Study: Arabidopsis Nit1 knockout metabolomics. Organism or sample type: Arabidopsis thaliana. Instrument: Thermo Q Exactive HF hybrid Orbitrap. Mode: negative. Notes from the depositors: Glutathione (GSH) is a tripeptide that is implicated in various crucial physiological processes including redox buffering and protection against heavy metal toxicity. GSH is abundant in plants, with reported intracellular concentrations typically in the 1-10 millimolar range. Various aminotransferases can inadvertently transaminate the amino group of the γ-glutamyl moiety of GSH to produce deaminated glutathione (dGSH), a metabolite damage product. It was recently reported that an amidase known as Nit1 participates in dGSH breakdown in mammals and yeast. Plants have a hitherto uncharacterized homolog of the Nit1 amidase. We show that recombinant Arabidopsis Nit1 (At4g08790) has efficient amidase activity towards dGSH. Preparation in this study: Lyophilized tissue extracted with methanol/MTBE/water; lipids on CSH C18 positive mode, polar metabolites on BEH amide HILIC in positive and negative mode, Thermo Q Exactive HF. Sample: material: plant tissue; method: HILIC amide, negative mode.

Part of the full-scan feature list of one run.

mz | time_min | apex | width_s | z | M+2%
218.0667 | 8.72 | 3.1e5 | 4 | - | -
265.0567 | 8.72 | 2.6e5 | 4 | - | -
246.9973 | 8.72 | 2.3e5 | 3 | - | -
142.0136 | 8.72 | 2.2e5 | 3 | - | -
217.0294 | 8.72 | 2.0e5 | 4 | - | -
111.0076 | 8.72 | 9.3e5 | 4 | - | -
237.0839 | 8.72 | 6.8e5 | 4 | - | -
173.0083 | 8.72 | 3.1e5 | 4 | - | -
231.0232 | 8.73 | 1.3e6 | 4 | - | -
146.9649 | 8.73 | 1.0e6 | 2 | - | -
251.0409 | 8.73 | 9.1e5 | 5 | 1 | -
132.9861 | 8.73 | 5.8e5 | 6 | - | -
389.1445 | 8.73 | 5.2e5 | 2 | - | -
321.0636 | 8.73 | 2.3e5 | 4 | - | -
604.1742 | 8.73 | 1.9e5 | 3 | - | -
299.0263 | 8.74 | 1.0e6 | 3 | - | -
556.1653 | 8.74 | 8.6e5 | 2 | 1 | -
133.0190 | 8.74 | 5.1e5 | 7 | - | -
429.1047 | 8.74 | 2.9e5 | 2 | - | -
383.0838 | 8.74 | 2.7e5 | 3 | - | -
451.0870 | 8.74 | 2.2e5 | 2 | - | -
91.0024 | 8.75 | 2.2e6 | 16 | - | -
477.1132 | 8.75 | 3.6e5 | 3 | 1 | -
331.9480 | 8.76 | 2.3e5 | 4 | - | -
188.0558 | 8.77 | 3.8e5 | 7 | - | -
248.9218 | 8.78 | 2.4e5 | 6 | - | -
219.0983 | 8.78 | 1.8e5 | 3 | - | -
267.0723 | 8.80 | 1.7e6 | 2 | 1 | -
89.0231 | 8.80 | 5.0e5 | 2 | - | -
347.0346 | 8.80 | 3.6e5 | 6 | 1 | -
227.9365 | 8.80 | 2.5e5 | 5 | - | -
352.0501 | 8.80 | 1.8e5 | 2 | - | -
332.0836 | 8.80 | 1.9e6 | 3 | 1 | 2
101.0232 | 8.80 | 4.2e5 | 2 | 1 | -
133.0399 | 8.80 | 3.6e5 | 3 | - | -
370.1105 | 8.81 | 6.1e5 | 4 | 1 | -
196.0093 | 8.82 | 3.1e5 | 4 | - | -
341.1090 | 8.82 | 2.8e5 | 4 | 1 | -
269.0880 | 8.82 | 2.1e5 | 3 | - | -
149.0445 | 8.83 | 2.5e6 | 3 | 1 | -
